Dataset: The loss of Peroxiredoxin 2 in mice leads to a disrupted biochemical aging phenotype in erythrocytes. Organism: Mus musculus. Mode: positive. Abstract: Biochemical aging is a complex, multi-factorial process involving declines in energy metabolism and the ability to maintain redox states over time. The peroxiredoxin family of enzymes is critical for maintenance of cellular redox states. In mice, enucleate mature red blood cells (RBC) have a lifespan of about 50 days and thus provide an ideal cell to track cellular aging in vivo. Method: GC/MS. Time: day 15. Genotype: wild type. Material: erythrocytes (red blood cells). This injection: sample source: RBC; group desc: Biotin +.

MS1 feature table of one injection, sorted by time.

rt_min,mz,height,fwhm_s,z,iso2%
8.60,86.2,5.9e4,1,-,-
8.60,148.2,6.0e4,1,-,-
8.62,86.2,6.9e4,1,-,-
8.64,76.1,6.3e4,4,-,-
8.66,74.8,1.2e5,4,-,-
8.66,96.2,7.6e4,1,-,-
8.67,206.2,6.3e4,2,-,-
8.67,133.1,1.2e5,2,-,-
8.67,369.1,1.9e5,1,-,-
8.67,217.0,8.6e4,1,-,-
8.67,298.6,8.5e4,1,-,-
8.67,135.0,7.9e4,1,-,-
8.67,209.7,7.1e4,2,-,-
8.67,149.2,6.6e4,3,-,-
8.68,299.2,1.3e5,2,-,-
8.68,74.1,7.9e4,3,-,-
8.68,300.2,6.2e4,2,-,-
8.69,72.2,9.4e4,1,-,-
8.69,211.1,1.7e5,3,-,-
8.70,212.1,1.0e5,2,-,-
8.70,209.1,9.8e4,5,-,-
8.70,213.2,7.2e4,1,-,-
8.70,58.2,6.7e4,1,-,-
8.70,124.2,6.6e4,2,-,-
8.71,283.2,6.7e4,3,-,-
8.73,148.2,1.1e5,3,-,-
8.73,193.1,6.6e4,2,-,-
8.73,206.1,6.2e4,2,-,-
8.75,206.2,7.4e4,4,-,-
8.76,221.0,7.2e4,3,-,-
8.77,267.0,6.1e4,2,-,-
8.77,77.1,1.2e5,3,-,-
8.77,72.2,1.1e5,1,-,-
8.80,102.0,7.9e4,1,-,-
8.80,70.1,2.3e5,1,-,-
8.80,216.0,6.0e4,2,-,-
8.82,191.1,8.5e4,5,-,-
8.82,145.5,6.8e4,2,-,-
8.83,218.2,1.3e5,1,-,-
8.83,148.1,1.2e5,4,-,-
